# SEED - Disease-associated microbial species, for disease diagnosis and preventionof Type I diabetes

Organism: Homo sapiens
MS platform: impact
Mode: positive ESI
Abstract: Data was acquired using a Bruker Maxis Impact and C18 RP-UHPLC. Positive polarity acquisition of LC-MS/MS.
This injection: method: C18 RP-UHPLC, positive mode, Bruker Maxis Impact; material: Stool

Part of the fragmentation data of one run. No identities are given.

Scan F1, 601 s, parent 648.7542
large (40-100%) | 337.0969,648.7540
medium (10-40%) | 164.9159,338.0998,645.4771
small (0-10%) | 142.9330,226.9468,232.9000,355.2689,646.4839

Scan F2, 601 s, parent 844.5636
large (40-100%) | 844.5635
small (0-10%) | 389.2421,447.2814,505.3244,563.3608,621.4048,679.4465

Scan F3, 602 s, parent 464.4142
large (40-100%) | 464.4130
medium (10-40%) | 462.3987
small (0-10%) | 90.9743,158.9612,461.3861

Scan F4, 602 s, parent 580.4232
large (40-100%) | 580.4233
medium (10-40%) | 164.9168,194.0757,386.3692,562.4103,577.4656
small (0-10%) | 137.0565,142.9357,165.0502,167.0651,178.0823,195.0813,323.2507,387.3736,550.4193,563.4077,564.4043,578.4739

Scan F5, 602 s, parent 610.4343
large (40-100%) | 610.4316
medium (10-40%) | 224.0862,386.3702,607.4458,607.5165,608.4789
small (0-10%) | 167.0663,193.0402,197.0739,207.0615,208.0911,225.0739,225.0898,337.0944,387.3710,592.4260,593.4209,594.4243

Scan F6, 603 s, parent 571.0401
large (40-100%) | 571.0397
small (0-10%) | 117.0876,315.1486,389.2413,417.3276,447.2803,505.3802,569.4136,569.4458

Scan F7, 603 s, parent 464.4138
large (40-100%) | 464.4136
medium (10-40%) | 462.3981
small (0-10%) | 90.9746,158.9623,226.9491,448.3784

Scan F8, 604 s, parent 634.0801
large (40-100%) | 634.0770
medium (10-40%) | 158.9606,226.9453,631.4393,632.4401,632.5480
small (0-10%) | 90.9759,222.8728,321.1570,323.1568,362.9149,505.3170,564.4845,565.4872,630.4926,631.3149,631.6423,631.8967

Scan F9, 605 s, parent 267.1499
large (40-100%) | 267.1495
medium (10-40%) | 249.1384,265.1373
small (0-10%) | 129.9837,250.1409

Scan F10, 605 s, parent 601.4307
large (40-100%) | 317.1645
medium (10-40%) | 318.1675,601.4294
small (0-10%) | 315.1502,411.3525,598.4817,599.4157

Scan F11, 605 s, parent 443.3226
large (40-100%) | 443.3235
small (0-10%) | 72.0823,90.9749,149.1263,179.0663,259.0285,315.0905,333.1039,389.1568,440.4181,441.3093,441.4185

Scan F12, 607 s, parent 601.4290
large (40-100%) | 317.1638
medium (10-40%) | 318.1662,411.3519,601.4286
small (0-10%) | 315.1488,319.1710,412.3528,598.4470,598.4835,599.4191

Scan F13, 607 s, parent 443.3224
large (40-100%) | 443.3235
small (0-10%) | 90.9722,179.0610,259.0254,315.0898,333.0963,389.1547,440.4093,441.3050,441.4146

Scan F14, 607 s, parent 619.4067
large (40-100%) | 617.4235,619.4097
medium (10-40%) | 539.9904,558.0018
small (0-10%) | 164.9162,211.0889,393.9601,413.9668,415.9602,455.9784,475.9850,477.9762,483.3285,484.3261,538.4444,616.4431,616.4875,617.5186

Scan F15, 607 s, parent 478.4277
large (40-100%) | 478.4283
medium (10-40%) | 476.4148
small (0-10%) | 119.0053,462.3965,463.3958,475.2931,475.3931,475.7943,476.2971,476.3545

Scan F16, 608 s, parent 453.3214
large (40-100%) | 187.0306,450.3958
medium (10-40%) | 188.0356,451.4007,453.3224
small (0-10%) | 205.0381

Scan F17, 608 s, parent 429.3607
large (40-100%) | 165.0866
medium (10-40%) | 90.9745,149.0905,158.9606,163.1071,177.0861,191.1020,205.1158,429.3596
small (0-10%) | 137.0914,166.0906,175.1086,177.1229,187.1078,201.1226,219.1311,226.9453,275.1956

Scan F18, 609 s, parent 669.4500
large (40-100%) | 669.4500
medium (10-40%) | 665.9393,666.1851,666.4447,666.6934,667.4733
small (0-10%) | 158.9597,226.9454,263.1577,265.9544,364.2493,415.1969,601.4260,666.5215,666.9426,667.2026,667.7794,667.9198

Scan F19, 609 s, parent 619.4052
large (40-100%) | 619.4121
medium (10-40%) | 477.9761,539.9921,558.0010,617.4257
small (0-10%) | 164.9157,211.0882,331.9468,393.9615,413.9671,415.9590,455.9697,475.9803,483.3311,538.4481,540.9910,616.4195,616.4920

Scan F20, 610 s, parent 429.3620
large (40-100%) | 165.0865
medium (10-40%) | 90.9745,149.0924,158.9605,163.1073,177.0859,191.1014,205.1176,219.1311,429.3607
small (0-10%) | 137.0916,166.0900,173.1310,175.1067,201.1203,226.9438,233.1444,247.1635

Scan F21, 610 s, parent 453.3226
large (40-100%) | 187.0317,450.3958
medium (10-40%) | 188.0347,451.3994,453.3228
small (0-10%) | 205.0397,451.2564,451.3582

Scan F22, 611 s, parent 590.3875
large (40-100%) | 590.3860
small (0-10%) | 142.9347,305.1641,438.2829,447.2864,505.3218,587.4080,587.4493,587.5331,588.4283,588.4589,588.5365

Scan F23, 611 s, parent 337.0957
large (40-100%) | 337.0958
medium (10-40%) | 335.1743
small (0-10%) | 267.1477,335.2181

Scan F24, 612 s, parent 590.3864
large (40-100%) | 590.3862
small (0-10%) | 142.9341,389.2424,447.2823,563.3582,587.4020,587.4518,587.5330,588.4258,588.5352

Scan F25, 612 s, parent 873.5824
large (40-100%) | 873.5825
small (0-10%) | 117.0883,389.2440,447.2807,505.3199,563.3637,621.3990,679.4418,737.4763,795.5241

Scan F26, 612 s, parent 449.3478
large (40-100%) | 187.0319,449.3482
medium (10-40%) | 158.9591
small (0-10%) | 226.9461,333.2709,447.2794

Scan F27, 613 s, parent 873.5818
large (40-100%) | 873.5811
small (0-10%) | 117.0876,186.1187,389.2394,447.2816,505.3185,563.3627,621.4034,679.4444,737.4836,795.5256

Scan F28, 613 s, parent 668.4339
large (40-100%) | 668.4327
medium (10-40%) | 665.9388,666.1885,666.4411,666.6927
small (0-10%) | 90.9713,158.9624,226.9465,341.1989,380.2378,385.2392,401.2210,505.3242,665.4594,665.5120,666.3061,666.6260,666.8866

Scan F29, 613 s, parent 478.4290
large (40-100%) | 478.4270
medium (10-40%) | 476.4111
small (0-10%) | 462.4006,463.3991,475.3017,475.3963,475.7993,476.2486,476.2987

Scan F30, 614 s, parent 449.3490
large (40-100%) | 187.0304
medium (10-40%) | 90.9758,107.9641,158.9601,226.9417,446.3243,447.2239,447.2814
